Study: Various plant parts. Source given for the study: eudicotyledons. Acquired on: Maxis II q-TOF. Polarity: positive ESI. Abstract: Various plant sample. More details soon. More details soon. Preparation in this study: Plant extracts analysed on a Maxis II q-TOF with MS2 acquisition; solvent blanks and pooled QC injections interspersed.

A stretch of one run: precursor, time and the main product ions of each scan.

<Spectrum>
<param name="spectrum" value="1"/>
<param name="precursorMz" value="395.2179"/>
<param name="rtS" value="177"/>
<mz_array>295.1683 257.1161 83.0513 277.1562 296.1717 395.2225 267.1718 253.1564 225.1260 249.1626 239.1026 258.1196 377.2088 278.1619</mz_array>
<intensity_array>100 47 44 25 22 19 19 13 12 11 8 8 8 6</intensity_array>
</Spectrum>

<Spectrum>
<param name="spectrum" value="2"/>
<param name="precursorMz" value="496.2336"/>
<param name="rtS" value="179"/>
<mz_array>335.1603 395.1819 496.2385 336.1649 396.1851 297.1806 295.1661 279.1728 337.1661 296.1699</mz_array>
<intensity_array>100 88 88 22 21 6 4 4 4 2</intensity_array>
</Spectrum>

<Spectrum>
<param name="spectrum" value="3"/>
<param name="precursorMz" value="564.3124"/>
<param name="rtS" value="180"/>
<mz_array>293.1520 381.2068 311.1639 294.1544 265.1571 275.1406 247.1480 382.2042 312.1699 363.1897 495.2411 441.2380 276.1421 251.1469</mz_array>
<intensity_array>100 23 19 19 12 11 5 5 4 4 3 3 3 3</intensity_array>
</Spectrum>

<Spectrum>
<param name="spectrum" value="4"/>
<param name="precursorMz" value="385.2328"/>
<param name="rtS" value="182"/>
<mz_array>297.1839 269.1889 279.1730 298.1868 255.1367 270.1913 251.1788 209.1309 223.1098 241.1211 237.1259 215.1061 280.1766 227.1419</mz_array>
<intensity_array>100 61 32 24 15 14 9 8 8 8 7 7 7 6</intensity_array>
</Spectrum>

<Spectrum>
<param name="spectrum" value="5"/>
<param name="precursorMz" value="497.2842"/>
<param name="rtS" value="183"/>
<mz_array>279.1726 297.1825 83.0509 397.2367 269.1888 280.1757 497.2877 379.2261 161.0966 335.1623 211.1138 251.1784 253.1592 298.1879</mz_array>
<intensity_array>100 71 37 28 27 26 16 15 15 15 14 14 13 13</intensity_array>
</Spectrum>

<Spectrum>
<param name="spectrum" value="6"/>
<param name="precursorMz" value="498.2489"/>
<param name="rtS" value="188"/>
<mz_array>335.1606 498.2541 395.1819 279.1730 297.1815 396.1837 336.1631 83.0512 298.1822 269.1888 397.2342 280.1771 299.1704 161.0946</mz_array>
<intensity_array>100 89 87 26 23 20 20 13 9 8 6 6 6 5</intensity_array>
</Spectrum>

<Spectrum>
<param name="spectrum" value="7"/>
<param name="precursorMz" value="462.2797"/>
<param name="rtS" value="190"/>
<mz_array>279.1733 297.1836 339.1944 280.1766 298.1864 340.1979 367.2262 269.1890 385.2375 223.1099 237.1239 427.2447 199.1108 281.1800</mz_array>
<intensity_array>100 67 47 22 17 12 11 7 6 4 4 4 3 3</intensity_array>
</Spectrum>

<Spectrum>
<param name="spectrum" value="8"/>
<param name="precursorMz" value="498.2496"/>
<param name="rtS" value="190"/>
<mz_array>335.1609 498.2542 395.1818 336.1652 396.1853 299.1657 297.1770 279.1735 296.1712 298.1761 496.3382 257.1518 83.0512 295.1660</mz_array>
<intensity_array>100 94 91 21 21 10 10 7 5 4 4 3 3 3</intensity_array>
</Spectrum>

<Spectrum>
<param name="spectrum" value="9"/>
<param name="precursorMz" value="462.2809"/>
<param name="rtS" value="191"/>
<mz_array>279.1734 297.1841 339.1947 280.1768 298.1854 340.1986 367.2253 269.1891 385.2364 427.2466 223.1102 237.1278 121.1010 199.1105</mz_array>
<intensity_array>100 66 54 25 17 14 10 7 6 5 5 5 3 3</intensity_array>
</Spectrum>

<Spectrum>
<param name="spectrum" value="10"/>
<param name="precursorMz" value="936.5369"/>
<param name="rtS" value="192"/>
<mz_array>295.1685 355.1890 296.1720 339.1945 297.1828 457.2585 445.2563 356.1919 279.1716 397.2367 475.2704 462.2821 492.2954 427.2470</mz_array>
<intensity_array>100 46 23 18 18 16 12 11 10 8 8 7 6 6</intensity_array>
</Spectrum>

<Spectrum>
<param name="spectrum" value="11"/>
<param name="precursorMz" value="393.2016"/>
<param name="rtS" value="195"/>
<mz_array>293.1526 83.0527 265.1595 149.0241 275.1406 294.1593 247.1405 266.1614 150.0277 251.1077 393.2064 83.0669 365.2103 167.0358</mz_array>
<intensity_array>100 34 25 24 22 18 15 14 11 10 9 9 8 8</intensity_array>
</Spectrum>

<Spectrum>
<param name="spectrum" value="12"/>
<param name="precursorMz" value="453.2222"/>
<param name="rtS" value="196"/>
<mz_array>293.1555 294.1586 295.1682 159.0997 83.0505 355.1923 275.1399 248.1488 451.2867 207.1174 391.2807 394.8987 268.1712 439.2510</mz_array>
<intensity_array>100 39 32 11 10 7 6 6 6 5 5 5 5 5</intensity_array>
</Spectrum>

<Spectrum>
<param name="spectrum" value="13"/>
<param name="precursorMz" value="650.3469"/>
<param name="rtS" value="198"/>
<mz_array>311.1628 293.1527 399.2144 225.1259 312.1674 459.2372 381.2073 265.1572 294.1572 283.1676 389.1736 453.2283 97.0296 400.2164</mz_array>
<intensity_array>100 70 35 31 22 19 19 14 14 14 12 9 8 7</intensity_array>
</Spectrum>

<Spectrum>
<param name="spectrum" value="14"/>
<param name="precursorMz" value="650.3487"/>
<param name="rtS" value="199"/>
<mz_array>311.1628 293.1531 399.2169 225.1269 312.1665 459.2379 381.2057 265.1595 294.1541 283.1717 275.1429 389.1724 97.0297 251.1401</mz_array>
<intensity_array>100 99 39 36 31 30 22 22 21 20 17 13 13 11</intensity_array>
</Spectrum>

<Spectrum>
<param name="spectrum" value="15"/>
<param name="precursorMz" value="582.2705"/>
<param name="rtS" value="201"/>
<mz_array>481.2198 582.2778 411.1775 193.0831 482.2239 493.2198 433.1995 393.1673 412.1819 311.1648 293.1527 333.1474 434.2028 483.2269</mz_array>
<intensity_array>100 53 50 35 32 23 17 14 13 9 7 6 6 6</intensity_array>
</Spectrum>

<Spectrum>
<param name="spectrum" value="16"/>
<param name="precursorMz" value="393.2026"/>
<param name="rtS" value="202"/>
<mz_array>293.1536 83.0515 275.1428 265.1583 247.1471 294.1554 393.2035 365.2118 161.0584 260.1204 276.1450 233.1307 248.1498 251.1443</mz_array>
<intensity_array>100 64 34 28 25 21 16 13 8 8 7 7 6 6</intensity_array>
</Spectrum>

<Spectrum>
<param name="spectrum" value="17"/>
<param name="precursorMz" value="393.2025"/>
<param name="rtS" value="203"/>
<mz_array>293.1534 83.0514 275.1431 247.1479 265.1574 294.1573 393.2063 365.2091 251.1424 233.1326 161.0596 223.1107 195.1172 232.1247</mz_array>
<intensity_array>100 59 28 24 23 21 18 9 8 7 7 7 6 6</intensity_array>
</Spectrum>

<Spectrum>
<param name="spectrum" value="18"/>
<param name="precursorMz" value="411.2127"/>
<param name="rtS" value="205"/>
<mz_array>311.1641 293.1526 83.0516 312.1678 411.2161 265.1576 294.1592 211.1122 225.1258 251.1047 275.1414 223.1096 251.1419 283.1706</mz_array>
<intensity_array>100 35 33 15 11 10 8 8 7 6 6 5 4 4</intensity_array>
</Spectrum>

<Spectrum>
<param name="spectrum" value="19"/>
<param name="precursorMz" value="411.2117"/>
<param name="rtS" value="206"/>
<mz_array>311.1644 83.0521 293.1550 312.1686 265.1587 251.1070 211.1104 294.1578 275.1442 223.1105 251.1430 247.1472 84.0548 393.2030</mz_array>
<intensity_array>100 42 41 20 14 9 7 7 7 5 5 4 4 4</intensity_array>
</Spectrum>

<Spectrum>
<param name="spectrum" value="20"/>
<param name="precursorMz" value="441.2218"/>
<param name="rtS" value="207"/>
<mz_array>293.1536 265.1604 294.1580 311.1648 381.2082 275.1449 283.1707 247.1460 353.1743 312.1642 251.1406 363.1894 266.1632 441.2220</mz_array>
<intensity_array>100 21 19 18 17 14 9 8 7 7 5 5 4 4</intensity_array>
</Spectrum>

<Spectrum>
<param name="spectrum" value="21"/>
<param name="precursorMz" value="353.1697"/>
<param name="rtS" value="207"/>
<mz_array>293.1541 265.1582 353.1745 294.1547 251.1431 223.1108 275.1433 266.1595 185.0941 247.1502 224.1128 237.1597 260.1175 236.1175</mz_array>
<intensity_array>100 35 32 28 25 24 22 19 18 17 16 13 10 10</intensity_array>
</Spectrum>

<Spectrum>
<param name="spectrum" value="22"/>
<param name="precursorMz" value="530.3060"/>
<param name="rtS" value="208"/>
<mz_array>313.1797 83.0517 295.1694 413.2308 495.2750 314.1826 255.1370 285.1841 257.1155 219.1013 229.1232 296.1734 227.1412 267.1727</mz_array>
<intensity_array>100 54 41 27 26 22 19 18 12 9 9 8 8 8</intensity_array>
</Spectrum>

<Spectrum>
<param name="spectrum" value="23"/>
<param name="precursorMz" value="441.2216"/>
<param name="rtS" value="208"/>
<mz_array>293.1526 311.1664 265.1546 294.1581 275.1443 381.2041 283.1674 295.1671 363.1950 266.1617 237.1659 251.1341 423.3375 382.2089</mz_array>
<intensity_array>100 30 26 22 20 17 13 10 7 6 5 5 5 5</intensity_array>
</Spectrum>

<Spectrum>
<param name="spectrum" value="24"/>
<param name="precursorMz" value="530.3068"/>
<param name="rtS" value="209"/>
<mz_array>313.1790 83.0512 295.1680 495.2736 413.2316 255.1362 314.1816 285.1837 496.2771 229.1198 257.1171 219.1000 213.0892 239.1425</mz_array>
<intensity_array>100 45 38 32 25 24 23 18 12 10 10 9 9 7</intensity_array>
</Spectrum>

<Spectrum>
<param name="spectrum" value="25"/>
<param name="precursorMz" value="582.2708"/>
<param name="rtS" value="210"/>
<mz_array>481.2197 582.2760 411.1762 193.0820 482.2230 493.2199 433.1997 393.1672 412.1805 311.1624 333.1436 494.2246 483.2226 421.1992</mz_array>
<intensity_array>100 54 47 34 27 19 18 13 10 6 6 6 6 4</intensity_array>
</Spectrum>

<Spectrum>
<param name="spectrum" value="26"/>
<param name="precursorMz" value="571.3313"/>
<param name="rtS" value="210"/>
<mz_array>313.1761 293.1526 255.1348 83.0509 295.1681 199.1140 285.1844 213.0897 229.1241 257.1183 413.2361 311.1636 219.1054 314.1805</mz_array>
<intensity_array>100 65 52 50 35 21 19 16 14 13 12 12 12 11</intensity_array>
</Spectrum>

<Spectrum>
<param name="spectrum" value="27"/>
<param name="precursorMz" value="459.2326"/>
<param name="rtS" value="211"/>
<mz_array>299.1633 281.1511 300.1656 282.1564 257.1553 271.1664 83.0510 253.1583 189.1253 199.1070 295.1714 255.1724 239.1429 241.1205</mz_array>
<intensity_array>100 93 22 20 20 17 11 9 9 8 8 7 7 7</intensity_array>
</Spectrum>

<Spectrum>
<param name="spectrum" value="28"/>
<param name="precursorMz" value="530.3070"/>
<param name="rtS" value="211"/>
<mz_array>313.1788 83.0515 295.1684 495.2746 255.1374 413.2323 314.1808 285.1836 213.0897 496.2767 257.1158 219.1003 229.1216 296.1720</mz_array>
<intensity_array>100 52 39 34 27 26 25 22 12 12 11 10 10 10</intensity_array>
</Spectrum>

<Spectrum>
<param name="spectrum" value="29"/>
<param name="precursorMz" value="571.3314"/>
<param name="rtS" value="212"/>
<mz_array>313.1796 83.0509 255.1384 295.1691 285.1826 219.1003 413.2342 314.1824 257.1158 199.1114 293.1539 213.0897 277.1582 243.1384</mz_array>
<intensity_array>100 47 38 30 18 17 15 13 12 11 10 10 9 8</intensity_array>
</Spectrum>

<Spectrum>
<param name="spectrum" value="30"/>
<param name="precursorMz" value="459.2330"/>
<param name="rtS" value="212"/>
<mz_array>299.1625 281.1515 300.1679 271.1680 282.1567 253.1574 257.1531 83.0511 239.1418 255.1716 341.1748 425.3419 229.1194 199.1122</mz_array>
<intensity_array>100 86 21 19 16 15 13 13 11 8 7 7 6 6</intensity_array>
</Spectrum>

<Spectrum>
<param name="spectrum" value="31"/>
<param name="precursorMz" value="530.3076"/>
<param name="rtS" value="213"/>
<mz_array>313.1793 83.0514 295.1682 495.2743 413.2318 255.1373 314.1827 285.1837 496.2760 257.1166 213.0907 219.1010 229.1222 296.1712</mz_array>
<intensity_array>100 49 38 35 29 26 23 22 12 12 11 11 9 9</intensity_array>
</Spectrum>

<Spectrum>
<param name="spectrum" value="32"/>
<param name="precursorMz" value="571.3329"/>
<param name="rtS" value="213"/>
<mz_array>313.1779 83.0525 255.1356 295.1664 413.2323 213.0868 285.1790 314.1794 219.1023 495.2750 257.1136 229.1244 239.1441 227.1054</mz_array>
<intensity_array>100 29 27 26 15 13 10 9 9 8 8 8 8 7</intensity_array>
</Spectrum>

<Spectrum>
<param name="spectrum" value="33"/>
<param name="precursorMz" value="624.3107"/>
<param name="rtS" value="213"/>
<mz_array>293.1530 311.1632 294.1560 393.2041 83.0510 275.1411 265.1562 411.2146 394.2083 247.1439 312.1622 276.1440 453.2296 353.1710</mz_array>
<intensity_array>100 20 19 18 14 8 8 6 5 4 3 3 3 3</intensity_array>
</Spectrum>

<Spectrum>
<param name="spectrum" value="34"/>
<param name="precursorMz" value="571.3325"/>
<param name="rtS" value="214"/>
<mz_array>313.1778 295.1686 255.1369 83.0518 413.2344 314.1784 257.1178 219.0995 285.1818 213.0894 267.1698 495.2690 239.1416 277.1569</mz_array>
<intensity_array>100 37 34 30 22 15 14 13 11 11 9 8 8 7</intensity_array>
</Spectrum>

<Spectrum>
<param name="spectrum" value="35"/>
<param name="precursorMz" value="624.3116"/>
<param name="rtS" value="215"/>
<mz_array>293.1522 294.1563 393.2044 311.1639 83.0512 265.1574 275.1424 411.2092 429.2085 394.2086 247.1479 365.2101 353.1719 276.1499</mz_array>
<intensity_array>100 25 18 18 14 13 11 6 5 4 4 4 4 3</intensity_array>
</Spectrum>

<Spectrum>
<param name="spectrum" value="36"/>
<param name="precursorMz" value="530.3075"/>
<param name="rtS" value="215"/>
<mz_array>313.1794 83.0512 295.1678 495.2744 255.1366 314.1826 413.2310 285.1836 257.1158 213.0901 229.1209 496.2767 296.1733 219.1014</mz_array>
<intensity_array>100 55 37 32 27 24 24 22 13 12 12 10 9 9</intensity_array>
</Spectrum>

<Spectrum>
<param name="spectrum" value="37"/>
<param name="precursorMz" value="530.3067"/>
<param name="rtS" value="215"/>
<mz_array>313.1790 83.0513 295.1682 495.2738 413.2324 255.1373 314.1820 285.1836 496.2787 257.1162 229.1205 213.0904 219.1014 296.1701</mz_array>
<intensity_array>100 42 37 36 28 25 24 21 13 11 10 10 9 9</intensity_array>
</Spectrum>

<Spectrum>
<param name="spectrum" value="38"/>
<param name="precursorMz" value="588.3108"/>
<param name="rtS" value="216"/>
<mz_array>293.1524 294.1556 311.1623 95.0499 275.1402 83.0508 393.2036 265.1582 247.1475 394.2063 293.1964 312.1678 251.1407 411.2145</mz_array>
<intensity_array>100 22 15 14 12 11 11 7 6 5 5 3 3 3</intensity_array>
</Spectrum>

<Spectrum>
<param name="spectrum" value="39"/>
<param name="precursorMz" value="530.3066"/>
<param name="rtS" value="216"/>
<mz_array>313.1778 83.0516 295.1680 495.2713 413.2314 255.1364 285.1834 314.1829 496.2749 257.1190 219.1004 296.1723 229.1201 213.0898</mz_array>
<intensity_array>100 51 39 30 28 28 22 21 13 11 10 9 9 9</intensity_array>
</Spectrum>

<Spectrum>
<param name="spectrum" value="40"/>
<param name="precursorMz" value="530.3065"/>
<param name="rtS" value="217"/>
<mz_array>313.1789 83.0514 295.1679 495.2701 413.2310 314.1798 255.1361 285.1829 257.1161 496.2766 227.1427 267.1789 213.0899 229.1199</mz_array>
<intensity_array>100 43 40 37 25 24 22 18 12 9 9 9 8 7</intensity_array>
</Spectrum>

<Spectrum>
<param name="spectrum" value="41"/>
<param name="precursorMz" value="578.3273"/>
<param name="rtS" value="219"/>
<mz_array>293.1525 294.1557 311.1628 275.1415 395.2209 265.1566 247.1470 381.2044 83.0509 393.2041 312.1653 295.1603 353.1741 396.2252</mz_array>
<intensity_array>100 27 19 12 9 7 6 5 4 4 4 3 2 2</intensity_array>
</Spectrum>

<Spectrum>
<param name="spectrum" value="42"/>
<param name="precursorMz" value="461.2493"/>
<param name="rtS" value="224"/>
<mz_array>299.1630 281.1517 297.1471 269.1516 271.1668 300.1664 282.1549 253.1585 257.1523 341.1740 461.2528 383.2216 241.1215 189.1267</mz_array>
<intensity_array>100 76 34 24 21 20 16 15 14 8 7 7 7 6</intensity_array>
</Spectrum>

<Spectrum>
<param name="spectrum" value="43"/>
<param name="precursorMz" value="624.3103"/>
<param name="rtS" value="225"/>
<mz_array>293.1529 294.1559 83.0510 311.1624 393.2064 275.1414 265.1572 394.2080 429.2061 411.2165 247.1471 365.2095 312.1658 353.1739</mz_array>
<intensity_array>100 23 18 17 14 9 7 6 5 5 5 4 3 3</intensity_array>
</Spectrum>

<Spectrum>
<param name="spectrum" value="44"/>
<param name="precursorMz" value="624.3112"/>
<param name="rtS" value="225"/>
<mz_array>293.1530 294.1563 393.2050 83.0512 311.1625 275.1418 265.1568 411.2178 247.1479 394.2074 312.1673 429.2033 375.1953 365.2101</mz_array>
<intensity_array>100 24 17 16 16 13 10 5 5 5 4 3 3 3</intensity_array>
</Spectrum>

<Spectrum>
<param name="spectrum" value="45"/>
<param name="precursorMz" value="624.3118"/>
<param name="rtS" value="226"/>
<mz_array>293.1531 294.1565 83.0516 311.1637 393.2062 275.1421 265.1574 411.2143 247.1472 394.2073 429.2064 312.1678 365.2096 353.1736</mz_array>
<intensity_array>100 23 17 17 17 10 10 6 6 5 4 4 3 3</intensity_array>
</Spectrum>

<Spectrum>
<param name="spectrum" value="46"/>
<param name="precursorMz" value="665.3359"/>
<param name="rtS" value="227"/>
<mz_array>293.1528 393.2047 311.1639 83.0514 294.1539 275.1421 265.1563 365.2076 429.2038 411.2177 353.1764 394.2128 225.1263 453.2266</mz_array>
<intensity_array>100 19 15 12 11 11 7 6 5 4 4 4 4 3</intensity_array>
</Spectrum>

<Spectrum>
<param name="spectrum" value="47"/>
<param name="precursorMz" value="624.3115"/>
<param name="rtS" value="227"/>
<mz_array>293.1537 294.1561 83.0514 311.1637 393.2054 275.1421 265.1582 247.1473 411.2143 429.2057 394.2098 312.1669 365.2111 276.1460</mz_array>
<intensity_array>100 22 17 16 14 11 11 6 6 4 4 3 3 3</intensity_array>
</Spectrum>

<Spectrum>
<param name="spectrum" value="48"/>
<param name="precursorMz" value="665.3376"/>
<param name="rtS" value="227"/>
<mz_array>293.1532 393.2062 311.1630 83.0518 294.1554 275.1409 265.1590 225.1267 429.2058 411.2165 247.1471 293.1998 394.2075 353.1739</mz_array>
<intensity_array>100 17 17 14 12 10 9 6 5 4 4 4 3 3</intensity_array>
</Spectrum>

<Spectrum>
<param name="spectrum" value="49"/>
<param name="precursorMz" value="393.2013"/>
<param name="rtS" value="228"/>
<mz_array>249.1615 293.1557 149.0234 83.0491 277.1553 275.1407 295.1707 247.1476 167.0346 294.1545 234.1445 293.1949 365.2068 265.1480</mz_array>
<intensity_array>100 86 74 71 41 32 30 26 25 24 22 19 17 16</intensity_array>
</Spectrum>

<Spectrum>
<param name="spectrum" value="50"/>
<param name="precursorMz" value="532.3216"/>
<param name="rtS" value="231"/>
<mz_array>415.2474 297.1832 175.1107 315.1942 416.2495 397.2363 193.1225 83.0514 497.2906 295.1661 298.1886 269.1870 316.1959 255.1725</mz_array>
<intensity_array>100 61 56 41 25 25 25 24 23 13 13 12 9 8</intensity_array>
</Spectrum>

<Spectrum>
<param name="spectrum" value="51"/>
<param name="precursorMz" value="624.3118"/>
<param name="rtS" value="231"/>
<mz_array>293.1529 294.1560 393.2060 311.1626 83.0518 275.1431 265.1567 394.2082 411.2148 247.1460 429.2054 365.2089 312.1686 375.1938</mz_array>
<intensity_array>100 20 17 16 13 11 7 5 5 4 3 3 3 2</intensity_array>
</Spectrum>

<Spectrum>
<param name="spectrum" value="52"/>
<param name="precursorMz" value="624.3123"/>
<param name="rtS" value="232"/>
<mz_array>293.1520 294.1560 393.2045 83.0510 311.1624 275.1431 265.1599 411.2123 429.2034 394.2059 365.2122 247.1458 312.1680 295.1606</mz_array>
<intensity_array>100 18 16 14 13 9 7 6 4 4 4 4 3 3</intensity_array>
</Spectrum>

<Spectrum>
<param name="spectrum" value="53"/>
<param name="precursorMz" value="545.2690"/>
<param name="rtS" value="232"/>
<mz_array>297.1472 145.0646 279.1373 139.0756 298.1524 269.1516 315.1550 187.1102 83.0514 143.1032 255.1362 227.1399 253.1552 280.1404</mz_array>
<intensity_array>100 89 43 26 24 21 20 19 17 16 16 15 11 9</intensity_array>
</Spectrum>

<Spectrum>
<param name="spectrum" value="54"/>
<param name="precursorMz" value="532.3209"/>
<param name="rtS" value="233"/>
<mz_array>415.2479 315.1950 83.0511 297.1821 175.1104 416.2491 193.1199 497.2858 397.2357 295.1650 298.1878 498.2927 279.1728 316.1960</mz_array>
<intensity_array>100 45 43 43 32 30 18 15 12 9 8 6 6 6</intensity_array>
</Spectrum>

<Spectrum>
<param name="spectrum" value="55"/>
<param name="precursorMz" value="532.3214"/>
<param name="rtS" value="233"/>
<mz_array>415.2467 315.1945 83.0513 297.1836 416.2473 175.1111 295.1678 397.2395 333.2063 316.1970 193.1181 163.0740 269.1913 313.1844</mz_array>
<intensity_array>100 53 41 26 24 19 10 9 8 8 7 6 6 6</intensity_array>
</Spectrum>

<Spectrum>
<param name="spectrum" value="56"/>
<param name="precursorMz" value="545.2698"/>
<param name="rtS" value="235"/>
<mz_array>297.1471 145.0648 279.1365 269.1524 83.0513 187.1111 298.1500 315.1589 139.0755 255.1375 227.1416 251.1418 357.1689 199.1111</mz_array>
<intensity_array>100 96 37 27 26 23 23 22 21 18 14 12 11 9</intensity_array>
</Spectrum>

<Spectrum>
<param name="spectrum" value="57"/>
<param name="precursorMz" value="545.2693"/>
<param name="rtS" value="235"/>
<mz_array>297.1483 145.0647 279.1372 269.1522 83.0513 315.1581 187.1108 255.1374 298.1518 139.0759 227.1427 251.1424 357.1678 146.0678</mz_array>
<intensity_array>100 79 34 21 20 20 19 19 19 18 13 12 10 9</intensity_array>
</Spectrum>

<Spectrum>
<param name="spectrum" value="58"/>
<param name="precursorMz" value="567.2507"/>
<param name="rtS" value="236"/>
<mz_array>567.2545 479.2043 397.1603 480.2133 467.2026 379.1555 398.1632 419.1920 319.1300 193.0849 355.1768 481.2107 337.1387 83.0504</mz_array>
<intensity_array>100 31 13 10 6 5 3 3 2 2 2 2 2 2</intensity_array>
</Spectrum>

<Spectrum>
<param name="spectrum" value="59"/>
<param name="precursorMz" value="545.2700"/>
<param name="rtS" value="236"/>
<mz_array>297.1476 145.0642 279.1374 83.0515 298.1511 187.1112 139.0746 269.1528 255.1368 315.1584 251.1414 227.1415 253.1559 357.1688</mz_array>
<intensity_array>100 82 38 23 22 22 20 19 18 18 14 14 10 10</intensity_array>
</Spectrum>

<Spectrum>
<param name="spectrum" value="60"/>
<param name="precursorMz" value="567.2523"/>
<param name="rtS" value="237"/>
<mz_array>567.2562 479.2037 397.1625 480.2122 379.1490 419.1758 467.2050 398.1620 297.1484 193.0854 172.0491 468.2136 319.1270 83.0509</mz_array>
<intensity_array>100 24 14 7 6 4 4 3 2 2 2 2 2 2</intensity_array>
</Spectrum>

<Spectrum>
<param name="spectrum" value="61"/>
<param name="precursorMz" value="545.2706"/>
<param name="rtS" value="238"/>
<mz_array>297.1481 145.0648 279.1370 298.1512 269.1528 139.0757 187.1114 315.1580 83.0513 255.1368 227.1421 251.1416 357.1677 146.0682</mz_array>
<intensity_array>100 81 38 23 21 21 21 20 20 18 14 13 9 9</intensity_array>
</Spectrum>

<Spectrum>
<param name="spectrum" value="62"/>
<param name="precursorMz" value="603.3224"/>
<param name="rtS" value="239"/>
<mz_array>293.1490 83.0501 311.1661 265.1590 393.2097 363.1924 294.1516 259.1363 251.1017 341.1752 263.1421 281.1454 275.1399 312.1617</mz_array>
<intensity_array>100 47 41 31 28 24 21 17 16 16 16 16 15 14</intensity_array>
</Spectrum>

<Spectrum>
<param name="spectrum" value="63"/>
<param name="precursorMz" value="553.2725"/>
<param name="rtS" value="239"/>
<mz_array>293.1529 294.1564 83.0513 275.1417 393.2061 265.1591 247.1448 295.1587 394.2066 266.1641</mz_array>
<intensity_array>100 20 12 11 7 6 5 4 2 2</intensity_array>
</Spectrum>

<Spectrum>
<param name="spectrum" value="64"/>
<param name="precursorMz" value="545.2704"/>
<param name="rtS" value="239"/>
<mz_array>297.1478 145.0648 279.1371 187.1113 298.1508 315.1578 269.1520 83.0512 139.0751 255.1372 251.1420 227.1426 253.1568 357.1696</mz_array>
<intensity_array>100 78 38 22 22 21 20 20 19 18 13 13 9 9</intensity_array>
</Spectrum>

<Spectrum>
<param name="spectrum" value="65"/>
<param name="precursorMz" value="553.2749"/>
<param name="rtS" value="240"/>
<mz_array>293.1529 294.1562 275.1417 83.0515 393.2033 265.1573 247.1463 295.1588 394.2076 276.1447</mz_array>
<intensity_array>100 23 12 11 8 7 4 3 2 2</intensity_array>
</Spectrum>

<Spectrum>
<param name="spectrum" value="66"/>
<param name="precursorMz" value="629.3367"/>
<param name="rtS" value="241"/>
<mz_array>293.1516 393.2045 311.1629 83.0517 294.1552 275.1399 265.1571 375.1901 247.1427 411.2142 312.1646 453.2331 365.2112 394.2099</mz_array>
<intensity_array>100 24 20 19 12 8 8 3 3 3 2 2 2 2</intensity_array>
</Spectrum>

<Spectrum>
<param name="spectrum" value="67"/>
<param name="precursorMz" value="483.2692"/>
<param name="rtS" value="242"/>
<mz_array>249.1631 277.1577 295.1682 250.1660 278.1597 83.0511 395.2188 267.1729 296.1713 262.1343 207.1160 253.1577 234.1397 259.1455</mz_array>
<intensity_array>100 49 27 25 11 8 8 6 6 6 5 4 3 3</intensity_array>
</Spectrum>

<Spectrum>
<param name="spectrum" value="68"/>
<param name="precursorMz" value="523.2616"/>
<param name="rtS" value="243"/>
<mz_array>523.2669 435.2141 193.0827 335.1617 353.1710 423.2126 295.1657 336.1628 436.2158 313.1781 267.1736 123.0426 253.1568 277.1588</mz_array>
<intensity_array>100 26 26 24 12 9 6 5 4 4 3 3 3 2</intensity_array>
</Spectrum>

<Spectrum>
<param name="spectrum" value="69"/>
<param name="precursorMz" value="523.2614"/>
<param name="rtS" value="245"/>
<mz_array>523.2661 193.0832 435.2127 335.1613 353.1734 423.2125 313.1773 436.2166 295.1656 336.1628 354.1732 249.1612 424.2195 253.1472</mz_array>
<intensity_array>100 23 22 21 10 9 7 6 4 4 3 2 2 2</intensity_array>
</Spectrum>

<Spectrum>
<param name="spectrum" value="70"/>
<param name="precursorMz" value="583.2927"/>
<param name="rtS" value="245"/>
<mz_array>523.2662 524.2686 193.0825 435.2152 335.1624 525.2723 353.1726 423.2150 436.2159 541.2777 313.1771 295.1697 336.1656</mz_array>
<intensity_array>100 34 17 14 13 7 7 6 5 4 3 3 3</intensity_array>
</Spectrum>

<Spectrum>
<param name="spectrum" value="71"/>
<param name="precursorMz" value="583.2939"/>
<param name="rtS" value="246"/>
<mz_array>523.2658 524.2693 193.0821 335.1615 435.2134 353.1711 541.2742 423.2074 525.2704 295.1678 436.2197 313.1762 336.1635 194.0876</mz_array>
<intensity_array>100 36 16 15 13 9 7 5 5 4 4 4 3 2</intensity_array>
</Spectrum>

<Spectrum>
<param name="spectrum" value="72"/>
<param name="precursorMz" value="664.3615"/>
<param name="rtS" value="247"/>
<mz_array>311.1615 293.1503 399.2177 225.1244 312.1658 381.2040 329.1782 167.0418 459.2259 143.0676 283.1658 453.2296 294.1544 407.1852</mz_array>
<intensity_array>100 63 40 29 19 17 14 13 13 13 12 10 9 7</intensity_array>
</Spectrum>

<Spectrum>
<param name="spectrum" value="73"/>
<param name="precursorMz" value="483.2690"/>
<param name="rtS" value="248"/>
<mz_array>249.1619 277.1579 295.1669 250.1664 278.1602 395.2201 267.1731 83.0500 262.1312 253.1536 481.3275 234.1397 193.1048 207.1168</mz_array>
<intensity_array>100 49 33 19 12 10 9 7 7 6 5 4 4 4</intensity_array>
</Spectrum>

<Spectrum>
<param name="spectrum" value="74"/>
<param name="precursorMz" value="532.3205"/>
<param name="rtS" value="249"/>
<mz_array>313.1785 295.1684 285.1832 497.2894 314.1817 83.0522 255.1376 296.1709 213.0909 219.1024 267.1711 286.1884 277.1621 229.1213</mz_array>
<intensity_array>100 57 32 30 29 28 24 13 13 12 10 9 9 8</intensity_array>
</Spectrum>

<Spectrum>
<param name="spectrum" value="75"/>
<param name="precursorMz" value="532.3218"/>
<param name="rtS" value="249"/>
<mz_array>313.1773 295.1677 497.2889 285.1832 314.1826 255.1346 83.0511 229.1212 213.0899 296.1712 498.2899 257.1165 219.0981 257.1519</mz_array>
<intensity_array>100 44 29 26 24 19 19 12 8 8 8 8 7 7</intensity_array>
</Spectrum>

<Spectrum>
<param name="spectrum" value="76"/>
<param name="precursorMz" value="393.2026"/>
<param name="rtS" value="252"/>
<mz_array>293.1518 83.0512 265.1558 275.1420 294.1564 247.1463 393.2031 251.1426 149.0224 223.1100 276.1463 293.1966 251.1049 195.1167</mz_array>
<intensity_array>100 48 26 25 19 17 11 8 8 7 6 6 6 5</intensity_array>
</Spectrum>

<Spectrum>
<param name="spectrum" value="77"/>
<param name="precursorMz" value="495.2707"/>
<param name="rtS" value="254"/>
<mz_array>293.1523 395.2196 393.2057 83.0511 294.1557 265.1568 396.2245 394.2058 311.1631 495.2734 275.1436 247.1483 281.1501 365.2136</mz_array>
<intensity_array>100 76 68 48 27 20 20 18 17 13 13 9 9 8</intensity_array>
</Spectrum>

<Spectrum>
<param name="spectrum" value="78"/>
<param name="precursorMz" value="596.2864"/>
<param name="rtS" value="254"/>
<mz_array>495.2350 411.1762 596.2910 207.0983 496.2367 493.2199 433.1968 412.1805 393.1648 311.1625 123.0422 494.2212 333.1447 497.2379</mz_array>
<intensity_array>100 77 56 53 33 24 20 18 18 10 9 8 7 6</intensity_array>
</Spectrum>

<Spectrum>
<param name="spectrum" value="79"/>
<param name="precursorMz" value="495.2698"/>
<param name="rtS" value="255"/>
<mz_array>293.1514 395.2213 393.2052 83.0510 396.2217 294.1547 394.2072 311.1611 265.1568 275.1396 281.1546 365.2088 251.1370 247.1447</mz_array>
<intensity_array>100 67 59 44 23 22 17 15 13 11 7 6 6 5</intensity_array>
</Spectrum>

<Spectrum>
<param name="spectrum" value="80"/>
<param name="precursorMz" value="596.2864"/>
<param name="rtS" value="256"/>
<mz_array>495.2335 411.1771 596.2903 207.0976 496.2364 493.2198 412.1792 433.1971 393.1662 311.1630 123.0417 333.1434 208.1007 293.1521</mz_array>
<intensity_array>100 73 58 52 33 22 20 20 16 11 9 7 7 7</intensity_array>
</Spectrum>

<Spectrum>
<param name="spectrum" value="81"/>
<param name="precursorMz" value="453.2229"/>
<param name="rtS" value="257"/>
<mz_array>293.1522 294.1563 83.0499 275.1436 265.1570 295.1589 247.1462 266.1372 311.1612 266.1600 393.2091 232.1236 375.1914 353.1741</mz_array>
<intensity_array>100 24 15 13 8 5 5 4 4 3 3 3 3 2</intensity_array>
</Spectrum>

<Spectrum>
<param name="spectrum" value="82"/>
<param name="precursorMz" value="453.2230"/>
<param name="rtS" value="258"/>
<mz_array>293.1535 294.1511 265.1573 83.0522 275.1381 295.1649 353.1867 293.2000 393.2044 311.1651 247.1430 266.1400 365.2054 133.0843</mz_array>
<intensity_array>100 28 24 20 8 8 7 6 6 5 5 5 4 4</intensity_array>
</Spectrum>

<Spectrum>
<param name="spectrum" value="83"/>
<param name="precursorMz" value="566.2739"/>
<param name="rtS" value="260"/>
<mz_array>465.2251 566.2802 395.1810 193.0821 466.2257 377.1728 477.2249 396.1816 295.1663 447.2753 417.2033 313.1776 83.0507 448.2779</mz_array>
<intensity_array>100 90 80 53 36 30 26 22 17 14 13 11 10 8</intensity_array>
</Spectrum>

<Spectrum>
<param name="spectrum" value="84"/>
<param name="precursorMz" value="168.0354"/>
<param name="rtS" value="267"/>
<mz_array>151.0101 168.0387 126.0668 151.0937 125.0711 152.0088 85.0489 149.1040 109.0080 109.1139 107.0844 125.9865 126.1048 94.1122</mz_array>
<intensity_array>100 56 21 18 15 13 12 11 11 10 10 9 9 9</intensity_array>
</Spectrum>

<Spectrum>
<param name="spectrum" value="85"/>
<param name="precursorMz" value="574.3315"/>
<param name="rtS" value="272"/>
<mz_array>279.1714 297.1838 83.0516 397.2366 293.1537 269.1902 457.2585 161.0958 357.2013 213.1266 497.2925 280.1780 298.1862 253.1570</mz_array>
<intensity_array>100 66 54 43 43 34 33 30 21 20 19 15 15 14</intensity_array>
</Spectrum>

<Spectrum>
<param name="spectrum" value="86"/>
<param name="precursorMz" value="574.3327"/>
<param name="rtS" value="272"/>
<mz_array>279.1742 297.1833 397.2382 293.1533 83.0521 457.2589 161.0950 269.1867 357.2068 497.2879 298.1868 315.1928 253.1557 251.1773</mz_array>
<intensity_array>100 84 44 38 37 33 24 24 24 22 17 16 14 13</intensity_array>
</Spectrum>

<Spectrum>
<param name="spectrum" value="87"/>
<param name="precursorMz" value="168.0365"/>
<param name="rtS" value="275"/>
<mz_array>151.0126 168.0370 151.0966 125.0839 109.0644 150.0679 124.0841 107.0331 152.0141 107.0866 126.0782 82.0261 144.0005 152.0974</mz_array>
<intensity_array>100 52 40 27 25 21 16 14 13 12 12 11 10 10</intensity_array>
</Spectrum>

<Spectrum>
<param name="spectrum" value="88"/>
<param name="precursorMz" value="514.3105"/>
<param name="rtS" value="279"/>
<mz_array>297.1835 279.1727 269.1883 298.1855 397.2341 223.1469 280.1764 83.0526 213.1268 241.1162 149.0939 398.2389 163.0762 270.1925</mz_array>
<intensity_array>100 75 32 29 26 19 17 13 9 9 9 8 5 5</intensity_array>
</Spectrum>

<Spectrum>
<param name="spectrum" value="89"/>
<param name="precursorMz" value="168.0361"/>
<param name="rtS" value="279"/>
<mz_array>151.0097 151.0934 125.0815 126.0760 150.0573 108.9999 92.9858 152.0190 123.0787 124.0908 150.0987 149.0267 105.0314 150.9328</mz_array>
<intensity_array>100 31 26 15 13 12 11 10 10 8 8 8 8 4</intensity_array>
</Spectrum>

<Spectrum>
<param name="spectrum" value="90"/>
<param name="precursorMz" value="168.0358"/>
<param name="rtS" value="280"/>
<mz_array>168.0356 151.0121 151.0885 125.0996 81.0766 97.0428 108.9895 149.1091 152.0802 123.0808 135.0417 126.0782 124.0819 137.0589</mz_array>
<intensity_array>100 98 55 23 16 13 13 12 11 10 10 10 9 9</intensity_array>
</Spectrum>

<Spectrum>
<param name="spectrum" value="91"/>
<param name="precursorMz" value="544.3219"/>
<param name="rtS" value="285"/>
<mz_array>495.2736 203.1055 83.0520 295.1679 395.2206 496.2780 296.1737 193.1219 313.1794 239.1420 204.1122 497.2796 285.1505 267.1726</mz_array>
<intensity_array>100 74 72 68 39 31 20 16 15 14 12 9 9 8</intensity_array>
</Spectrum>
